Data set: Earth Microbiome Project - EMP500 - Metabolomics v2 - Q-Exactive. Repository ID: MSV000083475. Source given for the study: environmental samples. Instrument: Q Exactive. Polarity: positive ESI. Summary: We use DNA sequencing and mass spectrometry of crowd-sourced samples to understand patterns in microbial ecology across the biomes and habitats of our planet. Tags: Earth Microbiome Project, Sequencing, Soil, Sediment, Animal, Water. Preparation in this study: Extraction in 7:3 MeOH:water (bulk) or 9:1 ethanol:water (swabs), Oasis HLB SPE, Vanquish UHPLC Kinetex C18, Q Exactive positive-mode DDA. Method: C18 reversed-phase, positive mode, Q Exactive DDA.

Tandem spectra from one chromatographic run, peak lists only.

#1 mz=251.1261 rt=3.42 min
71.0495 3
81.0700 5
86.0968 4
93.0699 3
95.0494 4
95.0854 3
121.1012 3
145.1014 3
169.0993 3
187.1126 3
195.0652 4
195.0898 3
233.1163 5
251.1254 100

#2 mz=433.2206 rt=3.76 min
69.0704 3
70.0655 7
72.0811 4
81.0701 5
86.0966 9
94.0652 7
144.1015 3
170.1538 9
171.1581 4
200.0915 5
277.1713 3
415.2112 6
415.3447 5
433.2199 100

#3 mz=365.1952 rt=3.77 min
67.0547 8
69.0701 10
81.0700 12
86.0965 9
93.0701 9
107.0496 8
109.1012 9
121.0652 8
126.0914 8
129.0697 9
200.0922 8
215.1275 15
347.1916 9
365.1931 100

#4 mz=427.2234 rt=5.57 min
81.0700 8
95.0855 8
105.0698 7
107.0852 7
109.1012 8
119.0855 7
121.1009 6
145.1010 9
147.1163 6
215.1796 6
297.2224 7
383.3307 7
399.2886 7
427.2201 100

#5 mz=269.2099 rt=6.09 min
67.0547 8
69.0704 9
79.0544 8
81.0700 12
93.0701 10
95.0855 13
121.1010 8
145.1012 7
157.1013 14
169.1009 7
171.1161 11
185.1320 7
251.1787 7
269.2092 100

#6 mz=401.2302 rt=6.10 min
67.0545 9
69.0702 9
81.0701 8
93.0698 10
95.0860 9
97.0651 8
121.1012 8
135.1164 9
145.1016 12
147.1171 8
159.1171 8
345.7585 7
383.2949 14
401.2260 100

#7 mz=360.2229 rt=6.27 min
66.9637 3
114.0023 4
226.2177 4
342.2114 6
360.2186 100

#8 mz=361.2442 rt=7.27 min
55.0546 5
57.0703 14
67.0547 5
71.0858 5
93.0700 5
95.0855 4
104.9682 14
122.9783 13
174.1067 4
272.3055 4
361.2430 100

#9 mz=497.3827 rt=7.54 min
72.9873 5
98.9842 7
129.0521 10
155.0105 12
497.3820 100

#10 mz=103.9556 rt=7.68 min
58.0656 19
60.0814 6
62.9295 100

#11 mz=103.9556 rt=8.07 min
58.0656 14
60.0812 6
62.9295 100

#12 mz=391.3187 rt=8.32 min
149.0232 11
179.1431 4
391.3182 100

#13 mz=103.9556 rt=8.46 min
58.0656 13
60.0813 5
62.9295 100

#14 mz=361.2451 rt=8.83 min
57.0703 13
71.0859 6
104.9679 14
122.9780 8
355.1202 5
361.2442 100

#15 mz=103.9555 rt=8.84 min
58.0656 8
60.0812 5
62.9295 100

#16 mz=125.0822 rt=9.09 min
83.0606 5
84.0445 7
84.0557 7
84.0636 3
108.0555 2
116.9714 2
125.0822 100

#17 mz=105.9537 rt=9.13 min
64.9276 100
65.0264 5
79.0546 3

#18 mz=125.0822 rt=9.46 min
59.9756 2
83.0608 3
84.0444 4
125.0822 100

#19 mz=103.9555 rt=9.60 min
50.1866 5
53.5546 5
60.0591 5
62.9295 100
73.1832 6
82.2245 6
84.1455 5
100.3407 6

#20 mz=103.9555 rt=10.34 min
62.9295 100
63.6848 4
76.8326 4
80.6234 5
90.1954 4
94.9586 6
97.2197 5
98.6763 5

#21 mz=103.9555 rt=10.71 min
57.0147 5
60.0813 6
62.9294 100

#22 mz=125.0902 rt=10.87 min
53.5260 7
56.3615 9
60.0377 8
60.5671 8
79.1536 9
88.4344 9
98.5468 8
125.0904 100

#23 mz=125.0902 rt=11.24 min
79.8893 8
84.0558 7
108.0553 8
125.0905 100

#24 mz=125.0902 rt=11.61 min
74.9031 7
108.0557 9
125.0904 100

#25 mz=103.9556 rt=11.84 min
60.0813 13
62.9295 100

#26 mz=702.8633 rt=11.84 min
90.9767 39
158.9641 58
226.9516 100
292.1702 3
294.9382 5
362.9256 15

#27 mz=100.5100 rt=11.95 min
57.9353 30
58.9431 11
59.0608 6
59.9307 100
72.9374 21
75.9456 15
89.0020 24
90.9477 13
93.9560 12
98.0072 13

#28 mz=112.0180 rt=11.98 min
70.9421 100
71.9405 6
88.0043 6
88.9524 57
89.0020 58
97.0096 3
98.0073 30
106.9629 14

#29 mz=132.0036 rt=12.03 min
62.9295 60
72.9374 100
88.0043 43
89.0020 20
90.9033 57
90.9477 59
97.0093 29
98.0072 11
99.0033 50
108.9583 15
113.9637 63
115.9639 8
121.9661 51
122.0192 98

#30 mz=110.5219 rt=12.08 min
72.9374 6
77.9989 15
87.0041 100
88.0042 9
90.9477 5
96.0093 7
97.0095 4

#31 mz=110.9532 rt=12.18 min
51.9406 6
67.9352 7
69.0451 5
69.9338 16
70.9421 13
77.9989 8
84.0558 5
87.0041 64
88.0043 100
88.9525 7
90.9478 4
96.0093 9
97.0096 55
99.0127 4

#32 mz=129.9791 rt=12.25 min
70.9422 13
71.9297 7
77.9990 11
84.0809 6
86.0065 6
87.0041 100
88.9526 17
96.0094 10
97.0076 45
107.9505 6
111.9685 8
113.9637 25
120.0239 14
125.9610 11

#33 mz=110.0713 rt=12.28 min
68.9430 5
72.9373 3
77.9989 11
87.0041 100
90.9477 3
96.0094 10
110.0714 10

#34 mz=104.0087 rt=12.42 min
58.0656 11
60.9869 5
62.9295 14
78.9973 14
97.0077 100
99.0033 8
